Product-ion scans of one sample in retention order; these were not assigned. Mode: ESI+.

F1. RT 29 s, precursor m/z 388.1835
97.022:0.071
104.965:1.000
105.956:0.604
109.017:0.043
118.962:0.106
119.919:0.051
126.918:0.206
127.951:0.102
137.002:0.034
145.008:0.062
233.952:0.052
246.069:0.034
262.941:0.103
263.977:0.169
265.094:0.050
266.135:0.119
280.989:0.187
282.006:0.318
370.108:0.120
371.304:0.038

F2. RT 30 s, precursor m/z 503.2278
221.106:0.171
281.113:1.000
298.930:0.050
341.066:0.105
415.049:0.228
459.362:0.046
467.029:0.041
484.913:0.120
485.424:0.146
486.272:0.031
486.983:0.137

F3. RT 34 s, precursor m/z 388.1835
96.910:0.057
104.939:1.000
105.981:0.614
109.014:0.036
118.942:0.108
119.950:0.055
126.940:0.215
127.993:0.074
137.032:0.036
144.964:0.067
233.949:0.043
245.964:0.031
262.924:0.088
263.942:0.191
265.025:0.074
266.005:0.127
281.008:0.164
281.984:0.354
370.096:0.096

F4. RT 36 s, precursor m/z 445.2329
274.832:0.337
341.080:0.050
409.143:0.040
427.066:0.153
428.903:1.000

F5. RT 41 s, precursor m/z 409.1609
134.835:0.107
199.041:0.133
200.006:0.080
209.132:0.074
241.104:0.136
265.051:0.059
271.050:0.047
280.144:0.063
289.157:0.448
329.374:0.111
353.221:0.056
372.859:0.047
374.350:0.182
391.172:1.000
392.289:0.177
397.375:0.110
400.227:0.114

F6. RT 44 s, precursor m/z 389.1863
97.028:0.060
103.001:0.079
103.973:0.041
104.951:1.000
105.925:0.703
106.981:0.161
109.043:0.037
119.009:0.069
119.968:0.031
126.962:0.133
128.086:0.059
129.025:0.046
263.000:0.048
264.022:0.108
265.091:0.145
267.085:0.079
281.007:0.040
281.988:0.125
283.080:0.308
297.154:0.059
352.736:0.037
371.142:0.227

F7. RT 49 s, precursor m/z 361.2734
91.024:0.116
105.053:0.122
117.087:0.155
118.963:0.232
121.059:0.125
128.945:0.154
131.106:0.246
132.975:0.182
135.074:0.102
145.086:0.132
147.112:0.136
157.101:0.198
159.034:0.106
161.081:0.116
170.995:0.211
175.132:0.128
185.008:0.173
187.181:0.130
189.064:0.147
199.182:0.120
201.046:0.153
203.101:0.676
213.125:0.136
227.208:0.110
269.091:1.000
271.300:0.101
287.232:0.193
343.219:0.117

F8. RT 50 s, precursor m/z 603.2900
155.015:0.116
199.096:0.035
269.207:1.000
287.180:0.701
316.954:0.267
335.114:0.154
343.296:0.069
361.237:0.756
441.346:0.083
449.222:0.031
585.231:0.486

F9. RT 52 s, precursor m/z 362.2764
91.045:0.084
92.050:0.088
119.135:0.143
121.080:0.084
128.990:0.130
131.139:0.233
132.125:0.092
133.087:0.192
145.019:0.108
157.051:0.121
158.012:0.096
164.160:0.101
172.063:0.099
185.099:0.080
185.992:0.106
202.136:0.095
203.202:0.254
204.213:0.338
213.223:0.127
227.105:0.112
270.271:1.000
272.118:0.078
287.299:0.142
288.186:0.229
318.132:0.242
321.122:0.088
344.212:0.329
345.342:0.081

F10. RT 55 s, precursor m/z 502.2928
269.248:0.036
287.151:0.058
361.169:0.977
441.141:0.136
459.279:0.049
484.134:1.000
485.236:0.031

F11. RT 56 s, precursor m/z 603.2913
233.055:0.150
264.221:0.109
265.185:0.214
269.225:0.112
287.182:0.047
319.097:0.174
320.364:0.046
335.046:0.132
339.402:0.136
361.332:0.286
415.455:0.053
416.182:0.052
418.126:0.132
439.091:0.048
539.776:0.103
547.506:0.152
567.180:0.170
581.773:0.126
584.529:0.234
585.388:1.000
586.497:0.163
594.786:0.146

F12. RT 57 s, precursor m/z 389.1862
104.953:1.000
105.964:0.459
107.027:0.166
119.052:0.069
119.955:0.062
127.018:0.091
128.006:0.053
144.978:0.097
233.028:0.041
264.093:0.105
265.126:0.139
266.049:0.038
266.968:0.053
282.005:0.109
283.059:0.312
371.214:0.221
372.111:0.039
373.199:0.032

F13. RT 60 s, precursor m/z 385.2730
91.041:0.573
95.078:0.321
105.016:0.731
107.057:0.361
117.013:0.411
119.084:0.601
121.096:0.518
129.048:0.627
131.086:0.954
133.021:0.682
135.026:0.433
143.070:0.467
145.106:0.829
147.064:0.396
149.122:0.278
157.075:0.450
159.168:0.462
161.095:0.528
169.129:0.405
171.084:0.563
173.107:0.336
183.109:0.432
185.131:0.468
197.151:0.305
199.126:0.430
209.225:0.311
214.905:1.000
367.263:0.640

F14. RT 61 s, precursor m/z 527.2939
294.057:0.034
312.299:0.057
385.185:0.140
386.167:0.753
466.255:0.055
509.165:1.000

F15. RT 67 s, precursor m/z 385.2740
90.913:0.613
93.015:0.447
104.977:0.638
106.944:0.403
116.961:0.604
119.027:0.784
121.046:0.445
128.953:0.608
131.005:1.000
132.989:0.740
140.942:0.371
142.959:0.672
145.008:0.830
147.011:0.561
156.963:0.651
159.108:0.885
161.037:0.590
169.060:0.625
171.015:0.747
173.025:0.557
183.021:0.554
185.019:0.571
187.010:0.404
195.101:0.387
197.129:0.422
199.072:0.504
213.165:0.486
215.055:0.464

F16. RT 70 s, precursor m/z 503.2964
270.232:0.049
280.985:0.168
288.277:0.041
361.227:0.075
362.188:0.584
442.109:0.089
460.212:0.034
484.664:0.032
485.175:1.000

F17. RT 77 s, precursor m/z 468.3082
184.069:0.269
313.131:0.353
377.916:0.044
450.233:1.000
451.301:0.428

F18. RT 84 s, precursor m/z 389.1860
96.936:0.048
103.084:0.030
104.956:1.000
105.934:0.553
107.070:0.159
119.007:0.063
120.048:0.053
126.987:0.140
127.932:0.099
128.954:0.061
137.106:0.032
234.053:0.049
247.090:0.032
263.969:0.062
265.049:0.142
266.132:0.040
267.114:0.088
281.062:0.035
281.949:0.164
283.029:0.276
371.249:0.071

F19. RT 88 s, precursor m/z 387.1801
96.917:0.042
102.926:0.031
104.971:1.000
108.923:0.032
118.948:0.090
126.941:0.177
136.981:0.034
144.913:0.046
232.923:0.034
244.961:0.035
262.943:0.144
265.013:0.089
280.942:0.309
369.068:0.034

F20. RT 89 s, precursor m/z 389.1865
97.030:0.046
104.963:1.000
105.960:0.811
107.000:0.182
119.053:0.134
120.063:0.076
127.010:0.143
128.035:0.139
129.029:0.060
145.058:0.032
234.847:0.049
247.069:0.041
263.116:0.040
264.128:0.080
265.095:0.158
266.095:0.063
267.135:0.088
282.074:0.216
283.107:0.338
371.162:0.108

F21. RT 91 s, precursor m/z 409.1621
122.909:0.039
163.091:0.036
187.000:0.036
214.182:0.037
266.308:0.110
289.071:1.000
310.092:0.166
312.091:0.038
350.000:0.052
363.127:0.195
373.230:0.080
391.130:0.556
399.818:0.048

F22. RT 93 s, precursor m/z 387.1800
96.924:0.044
104.973:1.000
118.945:0.084
126.921:0.167
137.051:0.038
144.894:0.045
232.953:0.048
262.941:0.140
265.001:0.079
280.960:0.312
369.086:0.041

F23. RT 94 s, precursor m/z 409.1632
123.091:0.056
153.091:0.045
181.182:0.050
283.135:0.116
285.223:0.097
289.063:0.971
313.091:0.074
327.132:0.100
347.182:0.046
348.952:0.100
357.148:0.126
360.224:0.107
362.832:0.098
363.365:0.566
364.273:0.069
367.868:0.141
370.909:0.058
372.954:0.125
388.455:0.050
391.193:1.000
392.371:0.265

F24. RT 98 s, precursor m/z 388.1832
104.088:0.036
104.959:1.000
105.978:0.596
109.042:0.037
119.053:0.065
120.014:0.039
126.986:0.189
128.009:0.066
137.074:0.043
145.033:0.039
246.083:0.036
262.978:0.047
263.929:0.156
265.115:0.057
266.120:0.128
280.998:0.146
282.001:0.288
370.034:0.121

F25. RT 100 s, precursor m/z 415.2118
118.995:1.000
126.998:0.099
133.034:0.066
277.146:0.056
294.982:0.174
327.021:0.215
341.033:0.043
397.222:0.047

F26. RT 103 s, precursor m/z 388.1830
97.000:0.042
103.058:0.033
104.982:1.000
105.974:0.497
109.078:0.037
118.950:0.105
120.001:0.057
126.977:0.223
127.974:0.067
136.997:0.045
145.042:0.055
234.052:0.039
245.110:0.033
263.017:0.057
264.026:0.116
266.126:0.082
280.971:0.220
282.054:0.303
370.104:0.095

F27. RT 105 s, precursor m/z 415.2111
118.980:1.000
127.014:0.070
133.004:0.070
277.057:0.057
295.070:0.161
327.016:0.188
397.278:0.049

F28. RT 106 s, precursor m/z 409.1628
235.227:0.044
237.227:0.054
238.043:0.045
289.094:1.000
335.230:0.053
349.909:0.108
353.238:0.062
363.264:0.835
364.446:0.101
372.749:0.087
374.322:0.098
391.220:0.770

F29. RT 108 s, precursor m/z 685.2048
281.140:0.036
340.996:0.267
342.027:0.172
355.171:0.110
356.094:0.177
371.040:0.036
429.096:0.541
430.037:1.000
667.550:0.062

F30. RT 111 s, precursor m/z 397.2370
95.000:0.033
119.080:0.262
123.091:0.035
147.192:0.151
173.954:0.059
217.222:0.086
241.139:0.071
246.909:0.032
267.909:0.033
271.092:0.122
282.182:0.031
331.216:0.094
335.182:0.038
336.950:0.071
369.275:0.230
370.866:0.142
377.680:0.068
378.273:0.033
379.119:1.000
380.080:0.161

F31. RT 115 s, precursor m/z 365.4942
132.965:0.077
135.000:0.034
197.005:0.156
203.219:0.074
205.091:0.031
231.047:0.055
245.135:0.057
277.140:0.057
298.000:0.034
305.037:0.137
318.820:0.102
320.182:0.032
328.947:0.083
347.176:1.000
348.102:0.143
349.273:0.035
360.264:0.213

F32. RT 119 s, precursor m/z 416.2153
119.001:1.000
119.946:0.613
126.964:0.048
133.094:0.069
134.023:0.053
277.045:0.056
278.084:0.073
295.114:0.129
296.096:0.144
327.084:0.036
328.032:0.172
342.169:0.035
369.899:0.040
398.163:0.037

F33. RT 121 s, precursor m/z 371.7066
89.083:0.034
133.096:0.074
147.063:0.109
177.111:0.039
236.092:0.032
240.862:0.101
243.263:0.043
258.997:0.141
265.234:0.031
274.049:0.033
283.153:0.156
312.101:0.093
313.158:0.053
325.079:0.083
327.176:0.039
334.093:0.036
341.049:0.039
343.126:0.036
353.352:0.127
353.910:0.035
354.952:1.000
356.128:0.179

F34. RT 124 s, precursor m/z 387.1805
96.969:0.045
105.047:1.000
119.000:0.056
126.996:0.235
145.020:0.107
172.952:0.032
233.056:0.043
245.000:0.051
263.022:0.269
265.137:0.085
281.009:0.258
327.010:0.084
351.202:0.047
369.099:0.202

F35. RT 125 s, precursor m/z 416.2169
118.982:1.000
119.958:0.623
127.091:0.067
133.056:0.075
134.060:0.037
280.216:0.037
295.072:0.084
296.104:0.127
327.140:0.048
327.907:0.113
328.998:0.038
398.049:0.056

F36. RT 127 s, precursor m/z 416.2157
119.002:1.000
119.982:0.616
127.009:0.070
132.994:0.078
134.081:0.040
276.921:0.044
294.966:0.120
296.039:0.176
327.004:0.034
327.988:0.106
328.977:0.031
355.804:0.036
398.165:0.094

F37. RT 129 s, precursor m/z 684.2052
267.052:0.064
341.133:0.280
355.163:0.196
428.924:1.000

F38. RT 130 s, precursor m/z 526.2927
293.259:0.037
311.322:0.036
385.275:0.660
465.295:0.030
508.116:1.000
509.300:0.133

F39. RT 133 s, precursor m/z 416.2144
118.976:1.000
119.943:0.687
127.024:0.100
133.083:0.085
277.946:0.048
295.108:0.102
296.055:0.122
326.921:0.050
327.953:0.125

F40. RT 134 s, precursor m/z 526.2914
293.251:0.038
385.198:0.778
508.110:1.000
509.112:0.149

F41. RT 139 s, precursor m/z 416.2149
117.047:0.033
118.977:1.000
119.960:0.565
126.960:0.122
133.025:0.104
134.063:0.030
278.053:0.059
279.124:0.034
280.175:0.037
295.126:0.059
296.115:0.116
326.986:0.035
327.978:0.131
398.204:0.077

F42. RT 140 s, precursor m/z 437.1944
231.264:0.058
303.137:1.000
351.224:0.036
377.124:0.044
378.824:0.086
384.357:0.043
390.697:0.066
391.457:0.037
391.977:0.198
393.052:0.041
402.492:0.119
419.225:0.552
420.332:0.149

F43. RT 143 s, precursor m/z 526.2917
385.220:0.684
483.219:0.040
508.177:1.000
509.171:0.135

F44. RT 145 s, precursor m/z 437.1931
195.039:0.033
210.041:0.031
282.868:0.045
303.175:1.000
333.135:0.031
368.860:0.039
377.068:0.110
384.458:0.042
385.308:0.090
391.303:0.188
392.314:0.111
401.197:0.078
402.310:0.148
418.738:0.120
419.297:0.652
420.465:0.225

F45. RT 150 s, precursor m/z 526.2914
293.299:0.035
311.337:0.032
385.212:0.667
465.225:0.032
508.095:1.000
509.248:0.109

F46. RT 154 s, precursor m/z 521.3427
183.981:0.923
184.995:0.241
503.291:1.000
504.975:0.036

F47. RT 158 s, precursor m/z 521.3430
183.989:0.807
184.984:0.240
503.284:1.000

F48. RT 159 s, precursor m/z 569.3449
183.996:0.568
185.116:0.141
551.282:1.000

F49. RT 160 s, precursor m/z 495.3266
183.968:0.275
185.112:0.106
437.135:0.031
476.719:0.034
477.305:1.000

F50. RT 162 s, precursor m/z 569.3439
183.949:0.607
185.064:0.151
551.302:1.000

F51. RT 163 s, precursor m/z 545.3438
183.966:0.631
185.008:0.179
527.301:1.000

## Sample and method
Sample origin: Mus musculus
Mass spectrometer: LTQ-FT Thermo Scientific
Study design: Lipid droplets were isolated from hepatocytes of mice that were fed normal chow, fasted, or fed a high-fat diet. Lipidomic profiles of triacylglycerols and phospholipids were compared to see how nutritional stress changes the lipid droplet lipidome.
Genotype: wild type
Treatment: fasted, normal chow diet
Material: hepatocyte lipid droplets
Method: TG positive mode LC-MS, LTQ ion trap
Dataset: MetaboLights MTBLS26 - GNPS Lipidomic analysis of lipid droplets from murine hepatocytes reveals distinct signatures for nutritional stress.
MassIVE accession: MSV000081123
